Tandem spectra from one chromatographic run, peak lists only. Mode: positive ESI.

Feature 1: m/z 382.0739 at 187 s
- ++++, 50-100%: 287.0158
- ++, 5-20%: 130.0650 134.0599 153.0882 158.0598 175.0865 183.0987 249.0419 286.0220 288.0189
- +, 0-5%: 70.0651 109.1012 121.0284 139.0726 151.0725 154.0914 185.0707 186.1487 206.0366 208.0336 240.1230 250.0450 251.0390 259.0214 260.0038 269.0054 285.0184 347.0368

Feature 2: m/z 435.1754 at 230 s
- ++++, 50-100%: 192.0653 260.1278
- ++, 5-20%: 69.0698 261.1312 288.1224
- +, 0-5%: 81.0699 86.0962 93.0698 95.0489 95.0856 107.0491 112.0755 119.0854 120.0805 121.0645 122.0599 134.0598 136.0754 164.0700 176.0706 188.0705 193.0691 201.1232 233.0920 247.1284 249.1019 275.1023 389.1683

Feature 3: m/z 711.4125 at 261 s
- ++++, 50-100%: 711.4128
- ++, 5-20%: 365.2037 474.2928 597.3459
- +, 0-5%: 100.1120 212.1273 251.1360 252.1199 279.1306 319.1986 360.2253 366.2071 376.2191 378.2362 387.2096 388.2167 392.0653 430.3029 475.3003 492.3039 500.2953 598.3513 625.3399

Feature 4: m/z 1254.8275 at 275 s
- ++++, 50-100%: 100.1119 452.3109
- +++, 20-50%: 212.1278 537.3639
- ++, 5-20%: 184.1329 325.2116 453.3141
- +, 0-5%: 101.1152 182.1173 213.1312 297.2164 538.3667

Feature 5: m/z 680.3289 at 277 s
- ++++, 50-100%: 356.1259 680.3269
- ++, 5-20%: 224.1642 302.1155 314.1157 357.1285 374.1371 397.1525 506.2300
- +, 0-5%: 70.0649 100.1118 182.1173 296.1051 303.1183 312.0998 342.1123 364.1684 392.1619 410.1734 424.1505 428.1841 477.2170 494.2402 495.2269 566.2609 576.2471 591.2831 662.3201

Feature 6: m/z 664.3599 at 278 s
- ++++, 50-100%: 664.3590
- ++, 5-20%: 340.1535 550.2905
- +, 0-5%: 224.1643 231.0649 286.1436 298.1431 326.1379 341.1555 358.1639 381.1783 394.2007 422.1951 439.2022 453.2372 461.2432 478.2690 479.2660 489.2361 490.2619 495.2650 496.2729 506.2625 508.2719 551.2922 560.2678 578.2844 592.3355

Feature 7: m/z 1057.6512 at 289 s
- ++++, 50-100%: 365.2037 474.2928 503.2831 577.3557
- +++, 20-50%: 492.3033
- ++, 5-20%: 100.1119 252.1200 376.2197 430.3031 475.2951 504.2864 578.3586
- +, 0-5%: 184.1329 212.1279 234.1098 251.1362 319.1984 347.1940 360.2244 366.2072 377.2224 431.3075 452.3109 493.3073 588.3356

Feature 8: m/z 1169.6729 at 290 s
- ++++, 50-100%: 501.2348 1169.6707
- ++, 5-20%: 309.1089 337.1037 365.2037 474.2927 502.2377 519.2455 529.2297 593.3206 615.3050
- +, 0-5%: 200.0202 281.1138 319.0931 376.2198 422.1928 430.3026 450.1878 475.2955 479.2529 492.3033 530.2337 542.2617 577.3556 594.3233 615.3863 616.3018 1055.6029

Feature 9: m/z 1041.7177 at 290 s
- ++++, 50-100%: 100.1119 452.3110
- +++, 20-50%: 212.1278
- ++, 5-20%: 184.1329 325.2114 453.3141
- +, 0-5%: 101.1152 146.1173 213.1310 231.1702 297.2168 470.3222

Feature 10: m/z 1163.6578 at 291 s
- ++++, 50-100%: 506.2303 609.2920
- +++, 20-50%: 608.2870
- ++, 5-20%: 392.1620 410.1728 495.2254 507.2329 524.2410 547.2570 591.2825 599.3381 610.2948
- +, 0-5%: 100.1119 224.1641 269.0937 283.0731 296.1050 314.1162 364.1675 380.1630 382.1794 428.1835 452.3111 467.2315 478.2358 535.2567 565.3066 581.2997

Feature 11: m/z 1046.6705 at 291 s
- ++++, 50-100%: 365.2038 474.2929 577.3558
- +++, 20-50%: 492.3034
- ++, 5-20%: 100.1119 251.1361 252.1200 366.2070 376.2202 430.3033 475.2957 578.3586
- +, 0-5%: 184.1330 212.1275 224.1644 234.1096 319.1982 347.1933 360.2255 431.3049 452.3118 493.3064 563.1635 593.3196 594.3242

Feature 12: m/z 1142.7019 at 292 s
- ++++, 50-100%: 588.3350
- ++, 5-20%: 365.2036 474.2928 577.3557 589.3380
- +, 0-5%: 430.3028 475.2956 492.3035 560.3405 578.3585

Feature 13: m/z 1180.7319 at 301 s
- ++++, 50-100%: 588.3351
- +++, 20-50%: 615.3817
- ++, 5-20%: 589.3383 616.3865
- +, 0-5%: 560.3403 587.3884

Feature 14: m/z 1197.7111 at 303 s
- ++++, 50-100%: 602.3507 618.3442
- ++, 5-20%: 588.3352 600.3353 603.3539 619.3472
- +, 0-5%: 574.3570 589.3380 590.3502 601.3380 604.3582 632.3597

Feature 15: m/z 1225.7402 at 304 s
- ++++, 50-100%: 602.3505
- +++, 20-50%: 646.3760
- ++, 5-20%: 603.3536
- +, 0-5%: 574.3565 647.3788

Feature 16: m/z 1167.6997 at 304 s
- ++++, 50-100%: 588.3350 602.3501
- ++, 5-20%: 589.3380 603.3533
- +, 0-5%: 301.1876 513.3036 560.3403 574.3561

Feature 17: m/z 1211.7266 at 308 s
- ++++, 50-100%: 588.3353 602.3506
- +++, 20-50%: 632.3607 646.3763
- ++, 5-20%: 589.3383 603.3539
- +, 0-5%: 560.3445 562.3565 574.3566 576.3716 614.3500 615.3803 633.3635 647.3793

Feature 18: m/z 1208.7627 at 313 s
- ++++, 50-100%: 602.3503 629.3967
- ++, 5-20%: 603.3536 630.3998
- +, 0-5%: 574.3557 601.4037

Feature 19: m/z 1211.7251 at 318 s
- ++++, 50-100%: 602.3506 632.3603
- ++, 5-20%: 603.3538 614.3500 633.3632
- +, 0-5%: 574.3559 588.3334 604.3624

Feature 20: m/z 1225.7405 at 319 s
- ++++, 50-100%: 602.3506
- ++, 5-20%: 603.3538 646.3760
- +, 0-5%: 574.3563 616.3655 628.3647 645.3636 647.3790

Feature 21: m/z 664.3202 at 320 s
- ++++, 50-100%: 618.3152
- ++, 5-20%: 405.2162 411.2265 423.2271 433.2109 462.2370 537.2944 619.3179
- +, 0-5%: 194.1174 298.1432 326.1441 326.1746 383.1390 393.2165 412.2137 421.2119 439.2028 446.2428 480.2481 490.2334 495.2653 496.2699 507.2847 510.3277 519.2845 538.3172 551.3285 576.3060

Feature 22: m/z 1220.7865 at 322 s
- ++++, 50-100%: 580.3687
- +++, 20-50%: 194.1172 439.2903 467.2850 552.3748 624.3944
- ++, 5-20%: 86.0963 212.1277 326.2066 368.2534 451.2905 479.2852 581.3722 606.3845 625.3964
- +, 0-5%: 114.0548 143.0812 257.1489 283.1647 325.2109 354.2010 396.2479 440.2938 468.2878 469.3006 497.2956 553.3784 597.3209

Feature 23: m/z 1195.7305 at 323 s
- ++++, 50-100%: 602.3504 616.3647
- ++, 5-20%: 603.3536 617.3678
- +, 0-5%: 301.1873 346.2090 414.2711 574.3554 588.3717

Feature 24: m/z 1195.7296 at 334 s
- ++++, 50-100%: 602.3507 616.3652
- ++, 5-20%: 603.3539 617.3682
- +, 0-5%: 360.2247 499.3242 574.3561 588.3720

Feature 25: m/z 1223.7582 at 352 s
- ++++, 50-100%: 616.3651 630.3801
- ++, 5-20%: 617.3681 631.3834
- +, 0-5%: 100.1118 114.0546 157.0966 175.1072 182.1171 194.1170 301.1875 360.2243 453.3056 454.3087 481.3008 482.3037 588.3717 596.3989 597.4026 598.4066 602.3875 608.3998 609.4023 610.4048

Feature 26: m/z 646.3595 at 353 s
- ++++, 50-100%: 646.3536
- ++, 5-20%: 616.3663
- +, 0-5%: 159.0758 202.0818 340.1529 617.3717

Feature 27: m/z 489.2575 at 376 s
- ++++, 50-100%: 104.9922 407.2546
- +++, 20-50%: 429.2368
- ++, 5-20%: 408.2580 430.2403 448.2825 489.2617
- +, 0-5%: 62.9819 69.0699 72.0443 81.0697 95.0853 105.9955 107.0853 119.0854 133.1010 147.1165 173.0567 222.9854 269.1896 351.2584 368.2650 369.2693 429.2918 447.2457 449.2726 470.2592 471.3127

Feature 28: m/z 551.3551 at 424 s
- ++++, 50-100%: 184.0731 551.3550
- +, 0-5%: 57.0701 60.0809 81.0697 86.0963 89.0595 95.0855 104.1070 107.0491 111.0414 124.9996 127.0364 135.0802 155.0675 171.0628 184.1691 185.0768 199.0939 215.0887 265.1216 267.1376 287.1457 425.2138 465.2445

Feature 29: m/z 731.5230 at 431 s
- ++++, 50-100%: 362.2358
- +++, 20-50%: 408.2414
- ++, 5-20%: 184.0731 350.2359 363.2392
- +, 0-5%: 86.0961 89.0595 133.0858 252.1265 332.2253 348.2215 351.2396 380.2463 403.2621 409.2431

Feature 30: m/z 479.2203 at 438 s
- ++++, 50-100%: 412.1787
- +++, 20-50%: 394.1672 435.1944
- ++, 5-20%: 95.0878 109.1036 353.2082 413.1816 430.1895 436.1981 456.2041
- +, 0-5%: 69.0719 81.0720 93.0721 107.0880 121.1038 123.1193 127.1143 135.1194 147.1197 149.1352 153.1303 163.1505 306.2816 337.2747 395.1705 425.3777 438.2600 443.3867

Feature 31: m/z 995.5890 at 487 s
- ++++, 50-100%: 995.5880
- ++, 5-20%: 537.3024 553.2988 699.3533 715.3483
- +, 0-5%: 81.0697 95.0853 184.0732 203.0526 259.0784 306.2783 347.0939 365.1042 405.1349 421.1307 431.1861 521.3079 535.2864 538.3055 554.3038 593.2407 643.2900 683.3580 684.3622 700.3574 716.3517 833.5361 834.5339

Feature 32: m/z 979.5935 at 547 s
- ++++, 50-100%: 979.5929
- +++, 20-50%: 537.3024 699.3533
- ++, 5-20%: 306.2784 538.3057 700.3564
- +, 0-5%: 69.0698 81.0698 83.0853 95.0854 109.1010 185.0414 199.1324 259.0782 307.2818 309.2779 310.2822 337.2736 339.2885 347.0940 365.1044 421.1295 575.5015 576.5052 685.3746 697.3376 817.5403 818.5439

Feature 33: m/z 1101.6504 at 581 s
- ++++, 50-100%: 1101.6515
- ++, 5-20%: 821.4105 845.4098
- +, 0-5%: 81.0685 85.0270 91.0374 95.0840 97.0269 127.0371 198.1121 199.1154 313.2733 315.2796 337.2737 347.0938 365.1033 497.3076 509.1466 521.3074 525.1411 527.1573 567.1870 659.3615 683.3549 777.5457 822.4142 846.4128 939.6019

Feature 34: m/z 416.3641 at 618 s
- ++++, 50-100%: 151.0751 416.3639
- +++, 20-50%: 150.0673 191.1064
- ++, 5-20%: 152.0821
- +, 0-5%: 95.0854 122.0724 123.0803 135.0802 138.0674 156.1015 163.0751 164.0829 177.0907 192.1100 200.0914 205.1221 373.3090 380.2573 398.2682

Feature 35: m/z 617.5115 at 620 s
- ++++, 50-100%: 81.0698 95.0854 617.5087
- +++, 20-50%: 67.0543 69.0699 79.0541 83.0854 93.0698 97.1010 107.0853 109.1011 121.1010 135.1167 277.2158 278.2193
- ++, 5-20%: 55.0545 57.0701 71.0855 99.0802 119.0854 123.1167 133.1010 147.1166 149.1323 151.1116 179.1429 261.2209 339.2891

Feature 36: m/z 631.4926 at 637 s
- ++++, 50-100%: 474.3121
- +++, 20-50%: 418.2496 530.3750 586.4368 631.4886
- ++, 5-20%: 319.2236 362.1869 419.2531 475.3155 531.3780 587.4407
- +, 0-5%: 57.0701 282.1611 306.1249 313.2737 324.2107 363.1916 375.2499 476.3206 532.3839 588.4443 603.3923

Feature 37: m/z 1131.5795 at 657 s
- ++++, 50-100%: 484.2135 912.4915 1131.5763
- +++, 20-50%: 412.1560 502.2238 525.2400 841.4408 913.4943
- ++, 5-20%: 410.1401 412.2807 413.1607 430.1664 440.1880 453.1833 465.1313 483.2068 485.2186 501.2164 607.2440 609.2771 679.3005 697.3113 769.3835 823.4332 842.4435 869.4728 894.4814
- +, 0-5%: 428.1508

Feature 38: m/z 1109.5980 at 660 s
- ++++, 50-100%: 412.1561 465.1309 501.2174 609.2587 680.3085 894.4806
- +++, 20-50%: 430.1676 440.1891 483.2048 484.2134 502.2219 637.2908 912.4918
- ++, 5-20%: 410.1397 421.1418 438.1413 442.2029 453.1831 466.1335 485.2223 525.2396 610.2621 662.2996 681.3139 823.4327 841.4415 895.4836 913.4915

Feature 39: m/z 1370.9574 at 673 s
- ++++, 50-100%: 495.2646 551.3275 607.3894 663.4515
- +++, 20-50%: 439.2021 496.2680 608.3929 664.4549
- ++, 5-20%: 383.1400 440.2054 552.3308 665.4579 708.5082
- +, 0-5%: 327.0763 384.1425 497.2733 553.3348 609.3953 709.5114

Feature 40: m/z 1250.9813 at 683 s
- ++++, 50-100%: 306.2784 495.2648
- +++, 20-50%: 308.2940 324.2888 439.2021 551.3276 607.3897 663.4517
- ++, 5-20%: 307.2835 326.3046 327.0766 383.1396 440.2058 496.2682
- +, 0-5%: 95.0854 98.0599 109.1008 309.3017 325.2919 384.1428 552.3314 588.5332 608.3928 664.4548

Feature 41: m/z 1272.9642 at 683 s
- ++++, 50-100%: 610.5145 611.5178
- ++, 5-20%: 612.5199 685.4326 686.4356
- +, 0-5%: 306.2789 328.2609 726.4612

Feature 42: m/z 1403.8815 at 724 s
- ++++, 50-100%: 1403.8806
- ++, 5-20%: 347.0938 509.1463 567.1876 843.3943 845.4094 1123.6350 1124.6372
- +, 0-5%: 97.0268 185.0416 365.1041 405.1358 510.1479 519.2914 520.2959 521.3068 522.3082 525.1412 527.1572 568.1896 681.3423 683.3561 799.5299 844.3975 846.4124 961.5850 1079.7676 1122.6312

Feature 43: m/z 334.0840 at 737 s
- ++++, 50-100%: 270.0418 288.0523 293.0577
- +++, 20-50%: 311.0682 334.0842
- ++, 5-20%: 158.9737 252.0301 289.0560 294.0646
- +, 0-5%: 176.9842 181.9896 224.0362 230.8720 248.8814 257.0807 269.8720 270.8660 271.0452 287.0566 287.8830 288.8769 292.0636 293.8835 310.0732 312.0745

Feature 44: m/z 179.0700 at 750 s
- ++++, 50-100%: 161.0595 179.0723
- +++, 20-50%: 95.0490 105.0698 133.0646
- ++, 5-20%: 56.9650 57.0337 91.0541 97.9912 111.0439 113.9635 116.0017 119.0490 120.0442 131.9741 135.0439 137.0595 151.0752 155.9745
- +, 0-5%: 55.0181 58.0653 79.0542 81.0698 107.0489 115.0541 123.0439 128.9505 155.9961

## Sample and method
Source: Alternaria
Instrument: Q Exactive
Method: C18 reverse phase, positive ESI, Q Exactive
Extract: ethyl acetate
Material: fungal culture extract
Time: 3 weeks
Dataset: Chemical and Genetic Fungal Diversity
Keywords: LCMS, ALTERNARIA
